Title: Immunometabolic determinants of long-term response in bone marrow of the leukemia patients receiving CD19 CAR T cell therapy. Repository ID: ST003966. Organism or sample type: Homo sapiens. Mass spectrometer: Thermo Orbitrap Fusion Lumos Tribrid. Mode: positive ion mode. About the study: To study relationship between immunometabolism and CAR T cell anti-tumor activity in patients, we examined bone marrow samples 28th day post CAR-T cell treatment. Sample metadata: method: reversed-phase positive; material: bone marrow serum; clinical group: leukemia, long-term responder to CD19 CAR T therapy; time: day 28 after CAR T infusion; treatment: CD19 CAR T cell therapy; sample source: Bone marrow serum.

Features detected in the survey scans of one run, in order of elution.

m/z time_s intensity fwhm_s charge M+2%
934.1403 448 9.6e6 2 - -
934.2589 448 9.5e6 2 - -
836.0213 448 9.1e6 2 - -
882.2443 448 9.0e6 4 - -
882.2996 448 8.8e6 2 - -
882.3560 448 8.6e6 3 - -
992.5877 448 7.9e6 2 - -
934.2001 448 7.8e6 3 - -
836.1801 448 7.1e6 3 - -
835.8635 448 6.7e6 4 - -
794.3209 448 6.5e6 3 - -
992.3348 448 6.4e6 2 - -
794.2706 448 6.3e6 2 - -
829.8221 451 2.2e7 3 - -
829.9475 451 1.9e7 4 - -
737.5089 451 1.1e7 4 3 -
663.9591 451 9.2e6 4 - -
829.4464 451 8.8e6 4 1 -
737.3980 451 6.3e6 4 - -
829.6968 452 2.2e7 3 - -
948.0805 452 1.6e7 3 - -
737.7317 452 1.6e7 3 - -
829.5717 452 1.5e7 3 2 -
737.6205 452 1.5e7 3 - -
948.2237 452 1.4e7 3 - -
948.3669 452 1.0e7 3 - -
947.9373 452 1.0e7 3 - -
737.9542 452 9.1e6 3 - -
948.5103 452 7.4e6 3 - -
830.1980 452 6.5e6 4 - -
664.0593 452 6.3e6 3 - -
1178.6898 453 2.2e7 2 - -
1178.4392 453 2.0e7 2 - -
1178.5644 453 2.0e7 3 - -
1047.7251 453 1.7e7 2 - -
1178.3141 453 1.6e7 2 2 -
1047.6136 453 1.3e7 3 - -
1178.9404 453 1.2e7 3 - -
1047.9481 453 1.2e7 2 - -
1047.5024 453 1.2e7 2 3 -
1346.7868 453 1.0e7 2 - -
1346.9303 453 9.5e6 3 - -
1178.1886 453 9.0e6 3 1 -
1048.0593 453 8.8e6 3 - -
1346.6430 453 8.4e6 3 - -
1179.0657 453 8.3e6 3 - -
1347.0728 453 7.3e6 2 - -
1214.9512 454 3.7e7 2 1 -
1215.0763 454 3.2e7 3 - -
1214.8261 454 3.0e7 2 1 -
1215.3271 454 2.1e7 2 - -
1214.7005 454 2.0e7 3 2 -
1215.4523 454 1.6e7 2 - -
1080.0691 454 1.3e7 2 - -
1214.5752 454 1.3e7 2 1 -
1079.9580 454 1.1e7 2 - -
1388.5146 454 1.1e7 2 - -
1388.2281 454 1.1e7 2 1 -
1388.3708 454 9.3e6 3 - -
1080.2919 454 8.0e6 3 - -
1388.6578 454 7.9e6 3 - -
1079.8463 454 7.3e6 2 3 -
1080.4035 454 7.3e6 3 - -
1388.0849 454 6.4e6 3 1 -
333.1445 456 6.7e6 2 - -
439.1882 464 1.4e7 2 2 -
1274.4926 466 3.2e7 3 1 2
1274.6361 466 3.1e7 3 - -
1274.3495 466 3.0e7 3 1 -
1115.1821 466 2.4e7 3 1 -
1274.2066 466 2.3e7 3 1 -
1115.3074 466 2.3e7 3 - -
1274.7788 466 2.2e7 3 - -
1115.0570 466 1.8e7 3 2 -
1274.9222 466 1.7e7 3 - -
1274.0632 466 1.5e7 2 1 -
1115.6835 466 1.4e7 2 - -
1114.9314 466 1.0e7 3 2 -
1115.8083 466 8.0e6 2 - -
585.2712 471 2.4e7 2 1 -
1109.1881 472 1.5e7 3 - -
1109.3130 472 9.8e6 3 - -
1109.0613 472 8.3e6 3 2 -
986.0577 472 6.6e6 3 - -
980.3902 473 1.5e7 3 - -
979.3876 473 1.2e7 3 - -
178.2881 473 1.2e7 5 - -
882.0510 473 1.1e7 3 - -
1122.3179 473 7.1e6 4 - -
1108.9334 473 6.2e6 3 2 -
1102.1864 473 1.4e8 3 - -
1102.0614 473 1.3e8 3 - -
1101.9360 473 1.1e8 3 2 -
979.7222 473 7.7e7 3 - -
1102.5623 473 7.2e7 3 - -
1101.8107 473 7.1e7 2 2 -
1259.3543 473 5.5e7 3 1 -
1259.4974 473 5.3e7 3 - -
1102.6871 473 5.1e7 3 - -
1259.6404 473 5.0e7 3 - -
980.0561 473 5.0e7 3 - -
1259.2112 473 4.9e7 2 1 -
979.6109 473 4.6e7 3 3 -
1259.7835 473 4.2e7 3 - -
979.4993 473 3.3e7 3 3 -
1101.6849 473 2.7e7 3 - -
1259.9269 473 2.6e7 3 - -
1086.0547 473 2.4e7 3 - -
1259.0682 473 2.3e7 3 1 -
1086.1799 473 2.2e7 3 - -
1086.5553 473 1.1e7 3 - -
1241.0593 473 1.1e7 2 - -
965.4942 473 1.1e7 3 3 -
881.9514 473 1.0e7 3 - -
881.8506 473 1.0e7 2 - -
965.3828 473 9.8e6 3 3 -
1122.4420 473 9.5e6 3 - -
1468.9074 473 8.2e6 2 2 -
881.7500 473 8.2e6 4 - -
1086.6804 473 8.2e6 3 - -
1258.9245 473 7.9e6 3 - -
1107.4373 473 7.7e6 3 - -
1240.9168 473 7.4e6 3 1 -
882.1510 473 7.4e6 3 - -
1107.1889 473 7.2e6 4 2 -
1469.2459 473 7.0e6 4 - -
1122.5683 473 7.0e6 3 - -
1085.6764 473 6.4e6 4 - -
1122.1914 473 6.3e6 2 2 -
1241.6319 473 6.3e6 3 - -
1107.5633 473 6.2e6 3 - -
1469.5792 473 6.2e6 2 - -
1085.9289 474 2.1e7 2 2 -
1085.8040 474 1.2e7 3 2 -
1241.4904 474 1.0e7 3 - -
1241.3467 474 9.8e6 4 - -
1241.2033 474 9.4e6 4 - -
360.1774 480 7.0e6 2 2 -
1023.6468 483 9.9e6 5 - -
1087.6240 483 6.2e6 6 1 -
1023.3517 484 3.4e7 3 - -
1087.1227 484 3.2e7 3 - -
1023.4107 484 3.0e7 3 1 -
1159.5302 484 2.8e7 4 - -
1023.2922 484 2.7e7 3 - -
1087.0599 484 2.6e7 4 1 -
1023.2334 484 2.2e7 4 1 -
1159.4631 484 2.2e7 4 3 -
1242.3538 484 2.2e7 3 - -
1242.2818 484 2.0e7 4 - -
1087.3736 484 1.8e7 4 - -
1159.3300 484 1.8e7 3 3 -
1242.4253 484 1.7e7 5 - -
966.4981 484 1.6e7 3 - -
1023.5288 484 1.5e7 4 - -
1023.0559 484 1.5e7 3 - -
1023.1747 484 1.5e7 3 - -
1150.9932 484 1.5e7 3 - -
966.3857 484 1.4e7 2 - -
1242.5683 484 1.4e7 4 - -
1449.3274 484 1.4e7 4 - -
178.2880 484 1.3e7 3 - -
1086.9344 484 1.3e7 5 2 -
1242.1380 484 1.2e7 2 2 -
1449.1605 484 1.2e7 3 2 -
1449.0756 484 1.1e7 4 - -
966.3323 484 9.7e6 3 3 -
966.7768 484 9.0e6 2 - -
1015.9359 484 8.7e6 2 - -
1151.3265 484 8.5e6 2 - -
1086.8715 484 8.2e6 4 - -
1159.2626 484 7.6e6 4 - -
1337.7642 484 7.1e6 4 - -
966.2760 484 7.0e6 2 3 -
1337.6085 484 7.0e6 5 - -
1338.0726 484 6.9e6 5 - -
1087.2472 484 3.5e7 3 1 10
1087.3108 484 2.9e7 4 1 -
1087.1855 484 2.8e7 5 1 -
1159.5969 484 2.6e7 3 1 -
1023.4691 484 2.3e7 3 - -
1159.3961 484 2.3e7 3 3 -
1242.2093 484 2.3e7 3 - -
1086.9961 484 2.1e7 3 2 -
966.4429 484 2.0e7 3 - -
1242.4964 484 1.8e7 3 - -
966.5548 484 1.5e7 3 - -
1023.1147 484 1.4e7 5 - -
1150.9254 484 1.4e7 3 - -
1233.2045 484 1.3e7 2 - -
1087.5608 484 1.2e7 3 - -
1337.9183 484 1.2e7 3 - -
1242.7818 484 1.1e7 2 - -
1079.1813 484 1.0e7 3 - -
1337.6856 484 1.0e7 3 - -
1015.6405 484 1.0e7 3 - -
1022.9356 484 9.9e6 2 - -
1337.8401 484 9.9e6 4 - -
1449.4123 484 8.8e6 4 - -
1079.0559 484 8.5e6 3 - -
1150.8592 484 7.7e6 3 3 -
1078.9324 484 7.6e6 3 2 -
959.4399 484 7.4e6 4 - -
1242.7108 484 7.3e6 3 - -
1015.8195 484 6.7e6 5 - -
1438.4874 484 6.5e6 3 - -
915.6304 484 6.2e6 3 - -
959.3294 484 6.1e6 3 - -
1079.3066 485 1.5e7 3 - -
1015.7599 485 1.5e7 3 - -
1233.2801 485 1.3e7 3 - -
1159.8647 485 1.1e7 5 - -
1233.0643 485 1.0e7 3 - -
1337.9962 485 8.8e6 5 - -
1449.4958 485 6.6e6 4 - -
1448.9084 485 6.1e6 5 3 -
1015.8782 485 1.3e7 2 - -
1151.2622 485 9.7e6 4 - -
1079.1195 485 8.6e6 4 - -
1089.6857 485 6.2e6 5 - -
1015.7018 486 1.1e7 6 - -
316.2485 486 8.1e6 2 - -
178.2902 489 6.7e6 8 - -
226.1804 492 6.5e6 3 - -
274.2741 499 1.5e7 2 1 -
181.0860 502 7.9e6 2 - -
439.1884 503 1.2e8 3 2 -
351.1722 503 8.7e7 3 2 -
877.3688 503 3.0e7 3 1 14
342.1669 503 1.5e7 3 2 -
616.1768 504 8.9e6 2 1 -
583.2551 510 2.1e7 3 1 5
344.2795 513 6.5e6 2 - -
228.1960 519 1.0e7 5 1 -
512.3346 519 7.4e6 3 1 -
633.2556 521 6.2e6 3 1 -
370.2951 523 1.0e7 2 1 -
593.3333 524 8.4e6 2 1 -
158.1539 525 9.3e6 3 - -
351.1723 526 5.3e8 2 2 -
701.3369 526 1.6e8 2 1 9
342.1669 526 4.1e7 2 2 -
496.3399 526 3.4e7 50 1 7
723.3189 526 2.4e7 2 1 10
308.1359 526 8.7e6 2 2 -
178.2898 526 8.0e6 3 - -
255.1775 526 6.7e6 48 1 -
522.3554 527 3.1e7 62 1 -
414.3005 530 2.5e7 2 1 -
432.3110 530 1.1e7 2 1 -
450.3216 530 8.1e6 2 1 -
414.3005 536 1.7e7 3 1 -
450.3215 536 1.2e7 2 1 -
432.3110 536 7.0e6 2 1 -
372.3108 536 6.2e6 2 1 -
286.1440 540 1.2e7 2 1 -
209.1172 541 1.0e7 3 1 -
251.1279 541 8.8e6 2 1 -
376.2595 542 1.3e8 3 1 3
393.2862 542 2.8e7 3 1 -
421.3176 542 1.7e7 3 1 -
398.2415 542 9.6e6 3 1 -
327.0083 543 6.5e6 3 1 98
424.3423 549 3.2e7 2 1 4
602.4478 551 7.8e6 7 1 8
558.4213 553 8.2e6 7 1 6
415.2118 554 4.5e7 3 1 5
460.2696 554 1.3e7 3 1 6
432.2382 554 1.3e7 3 1 4
437.1936 554 1.3e7 3 1 -
514.3951 556 7.2e6 7 1 5
400.3423 558 3.6e7 2 1 -
792.5681 559 7.1e6 7 1 12
748.5418 559 1.1e7 7 1 11
470.3688 559 6.5e6 6 1 5
544.3874 560 7.9e6 7 2 -
377.1666 561 7.0e6 2 1 5
522.3748 561 6.5e6 7 2 -
704.5158 561 1.0e7 8 1 10
426.3581 562 6.9e7 2 1 4
510.3556 563 1.1e7 15 1 -
500.3614 563 7.6e6 9 2 -
660.4895 564 1.2e7 7 1 9
478.3482 565 8.1e6 8 2 -
617.4346 565 7.5e6 8 2 -
616.4632 567 1.2e7 7 1 7
456.3351 567 6.9e6 8 2 -
595.4217 568 9.8e6 7 2 -
357.2789 569 1.5e7 2 1 -
850.6097 569 7.5e6 8 1 16
551.3956 570 1.4e7 7 1 -
573.4086 570 1.3e7 7 2 -
572.4371 570 1.2e7 6 - -
690.4813 572 7.1e6 8 2 -
551.8973 572 7.1e6 8 1 -
529.3823 573 1.2e7 8 2 -
668.4689 573 8.5e6 8 2 -
762.5574 574 1.6e7 7 1 12
646.4554 574 1.2e7 8 1 -
528.4108 574 7.9e6 6 1 6
507.3690 575 1.3e7 7 2 -
112.0178 575 7.2e6 3 - -
624.4426 576 1.4e7 8 2 -
646.9576 576 7.6e6 8 2 -
485.3560 577 1.3e7 7 2 -
428.3735 577 1.7e7 2 1 -
718.5313 577 1.6e7 7 1 9
602.4295 578 1.6e7 7 2 -
112.0179 579 8.4e6 6 - -
908.6513 579 6.4e6 7 1 -
719.5025 580 7.6e6 8 2 -
580.4164 580 1.8e7 8 2 -
674.5051 580 1.5e7 7 1 8
463.3430 580 1.1e7 7 2 -
697.4896 581 1.1e7 7 2 -
558.4031 582 1.7e7 8 1 -
864.6252 582 9.6e6 8 - -
441.3298 583 6.1e6 7 2 -
558.9049 583 1.1e7 7 - -
675.4764 584 1.4e7 7 2 -
630.4790 584 1.2e7 6 1 8
653.4637 584 1.5e7 7 2 -
536.3902 585 1.8e7 7 2 -
820.5993 585 1.6e7 7 1 14
514.3769 587 1.6e7 8 2 -
748.5235 587 7.1e6 9 1 -
431.3157 587 6.6e6 2 1 -
140.9857 587 6.1e6 9 - -
468.3085 588 1.9e7 4 1 5
526.2929 588 1.6e7 2 1 -
776.5731 588 1.7e7 7 1 10
631.4504 588 1.6e7 8 2 -
726.5106 588 1.0e7 7 2 -
586.4528 588 9.0e6 5 1 8
609.4372 589 1.9e7 7 2 -
492.3639 590 1.2e7 8 2 -
502.2931 591 1.9e7 2 1 -
587.4243 591 1.9e7 8 2 -
704.4973 591 1.2e7 8 2 -
732.5490 592 1.7e7 8 1 11
922.6671 592 6.9e6 7 1 -
682.4845 593 1.3e7 7 2 -
478.2930 593 4.2e7 2 1 4
470.3506 593 9.7e6 7 2 -
140.9857 593 8.5e6 6 - -
112.0179 594 1.2e7 14 - -
565.4111 595 1.6e7 8 2 -
660.4714 596 1.5e7 8 2 -
543.3981 596 1.6e7 7 2 -
878.6408 596 9.6e6 7 1 14
688.5209 596 9.6e6 7 1 9
755.5319 597 7.3e6 7 2 -
638.4584 598 1.7e7 8 - -
140.9857 599 7.1e6 5 - -
733.5185 599 9.1e6 8 2 -
494.3244 600 1.9e7 6 1 -
521.3849 600 1.6e7 6 2 -
638.9601 600 1.1e7 8 2 -
834.6140 600 1.1e7 7 1 17
111.5199 600 1.2e7 2 - -
616.4451 601 1.6e7 8 2 -
711.5054 601 1.0e7 8 2 -
111.5191 602 1.4e7 3 - -
112.0179 602 1.4e7 15 - -
568.3400 603 1.6e7 4 1 -
499.3719 603 9.5e6 7 2 -
790.5886 604 8.9e6 7 1 23
291.2533 604 5.8e7 2 1 -
335.2793 604 5.2e7 2 1 3
352.3058 604 3.6e7 2 1 -
308.2798 604 3.1e7 2 1 -
313.2352 604 2.4e7 2 1 -
357.2612 604 1.8e7 2 1 -
594.4323 604 1.6e7 8 2 -
336.3110 604 1.2e7 3 1 -
380.3371 604 1.1e7 2 1 -
689.4923 605 1.2e7 7 2 -
572.4188 606 1.2e7 8 2 -
667.4793 606 1.2e7 8 2 -
477.3586 606 6.4e6 7 2 -
111.5202 608 1.2e7 2 - -
746.5629 608 6.4e6 6 1 12
645.4660 608 1.2e7 8 2 -
740.5264 608 7.3e6 8 2 -
544.3400 609 4.7e7 4 1 6
550.4059 609 1.1e7 8 2 -
140.9857 610 9.1e6 14 - -
623.4528 611 1.0e7 8 2 -
718.5130 611 7.3e6 8 2 -
322.2953 611 6.8e6 5 1 -
454.2930 612 9.3e6 4 1 -
528.3926 613 8.6e6 6 2 -
140.9857 614 9.8e6 4 - -
141.9833 614 7.9e6 45 - -
157.9885 614 6.6e6 73 - -
601.4400 615 9.2e6 8 2 -
696.5001 615 7.4e6 7 1 -
124.0869 615 1.2e7 2 - -
701.5594 616 6.4e6 77 - -
520.3399 617 2.4e8 5 1 5
